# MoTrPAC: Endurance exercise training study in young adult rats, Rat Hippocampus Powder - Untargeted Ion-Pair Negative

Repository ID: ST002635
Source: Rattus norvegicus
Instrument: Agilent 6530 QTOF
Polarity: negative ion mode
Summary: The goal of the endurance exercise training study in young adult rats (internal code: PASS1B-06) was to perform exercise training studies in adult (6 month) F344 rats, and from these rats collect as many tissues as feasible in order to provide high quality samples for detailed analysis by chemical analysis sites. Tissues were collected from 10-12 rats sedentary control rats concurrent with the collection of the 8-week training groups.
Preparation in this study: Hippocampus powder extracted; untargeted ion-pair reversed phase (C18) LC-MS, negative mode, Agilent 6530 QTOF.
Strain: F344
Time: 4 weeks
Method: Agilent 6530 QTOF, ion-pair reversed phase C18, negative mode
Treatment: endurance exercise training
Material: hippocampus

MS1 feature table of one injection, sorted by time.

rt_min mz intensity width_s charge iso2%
13.94 758.041 1.3e3 15 - -
13.94 823.037 1.1e3 6 - -
13.94 703.030 1.1e3 8 - -
13.94 1003.048 9.5e2 8 - -
13.94 866.057 9.4e2 7 - -
13.95 494.297 1.3e3 11 - -
13.95 985.027 1.3e3 12 - -
13.95 848.053 1.2e3 15 - -
13.95 852.065 1.2e3 25 - -
13.95 1163.065 1.1e3 8 - -
13.95 883.043 9.5e2 18 - -
13.95 653.017 9.1e2 7 - -
13.95 962.058 9.0e2 7 - -
13.95 1162.049 8.9e2 8 - -
13.97 468.253 1.4e3 8 - -
13.97 1043.052 1.3e3 7 - -
13.97 719.018 1.2e3 11 - -
13.97 812.023 1.1e3 6 - -
13.97 772.036 1.1e3 16 - -
13.97 1025.046 1.1e3 10 - -
13.97 900.065 1.0e3 9 - -
13.99 411.250 3.1e3 6 - -
13.99 839.035 1.5e3 11 - -
13.99 1085.061 1.4e3 13 - -
13.99 798.045 1.1e3 8 - -
13.99 1021.077 1.0e3 8 - -
13.99 880.064 9.0e2 13 - -
14.00 1143.055 1.5e3 13 - -
14.00 751.024 1.4e3 10 - -
14.00 1005.044 1.2e3 16 - -
14.00 1109.060 1.2e3 13 - -
14.00 856.070 1.1e3 10 - -
14.00 708.037 1.1e3 6 - -
14.00 811.029 1.0e3 9 - -
14.00 818.052 1.0e3 14 - -
14.00 971.057 9.8e2 23 - -
14.00 914.073 9.4e2 6 - -
14.02 479.263 1.7e3 4 - -
14.02 1151.062 1.4e3 10 - -
14.02 401.336 1.2e3 7 - -
14.02 902.065 1.1e3 9 - -
14.02 1003.031 1.0e3 6 - -
14.02 828.042 9.9e2 5 - -
14.02 870.072 9.0e2 9 - -
14.04 953.046 2.3e3 83 - -
14.04 497.168 1.1e3 6 - -
14.04 865.049 1.1e3 5 - -
14.04 976.065 1.0e3 20 - -
14.04 1017.049 9.5e2 14 - -
14.04 486.258 9.3e2 6 - -
14.05 1031.051 1.1e3 9 - -
14.05 926.062 9.6e2 10 - -
14.07 1111.054 1.7e3 17 - -
14.07 1097.045 1.4e3 29 - -
14.07 947.031 1.1e3 28 - -
14.07 1090.054 1.1e3 7 - -
14.07 849.042 1.0e3 5 - -
14.07 1044.072 9.9e2 12 - -
14.09 1061.045 1.7e3 29 - -
14.09 1029.039 1.5e3 19 - -
14.09 1093.046 1.3e3 21 - -
14.09 1073.052 1.3e3 12 - -
14.09 1065.048 1.2e3 14 - -
14.09 1026.043 9.7e2 7 - -
14.09 949.046 9.2e2 12 - -
14.10 741.808 3.7e3 75 - -
14.10 571.854 2.9e3 67 - -
14.10 1165.062 1.6e3 12 - -
14.10 472.004 1.4e3 91 - -
14.10 1140.073 1.4e3 14 - -
14.10 1082.046 1.2e3 7 - -
14.10 977.026 1.0e3 9 - -
14.10 924.047 1.0e3 13 - -
14.10 473.265 9.6e2 7 - -
14.10 997.042 9.0e2 16 - -
14.12 826.786 4.0e3 76 - -
14.12 1113.056 1.9e3 12 1 75
14.12 1185.049 1.8e3 11 - -
14.12 1049.044 1.6e3 27 - -
14.12 1131.057 1.5e3 20 - -
14.12 1126.066 1.1e3 9 - -
14.12 1039.225 9.9e2 9 - -
14.12 882.062 9.7e2 13 - -
14.14 1040.041 2.0e3 39 - -
14.14 1191.056 1.8e3 29 - -
14.14 1189.059 1.6e3 26 - -
14.14 1101.049 1.6e3 21 - -
14.14 1083.056 1.5e3 10 - -
14.14 1050.061 1.5e3 7 - -
14.14 1159.041 1.5e3 8 - -
14.14 1150.060 1.3e3 7 - -
14.14 1013.032 1.3e3 16 - -
14.14 449.334 1.1e3 6 - -
14.14 392.291 1.0e3 11 - -
14.14 987.037 9.4e2 24 - -
14.14 546.262 9.0e2 18 - -
14.15 1163.053 1.8e3 32 - -
14.15 1117.051 1.7e3 17 - -
14.15 1089.042 1.7e3 16 - -
14.15 1107.040 1.5e3 8 - -
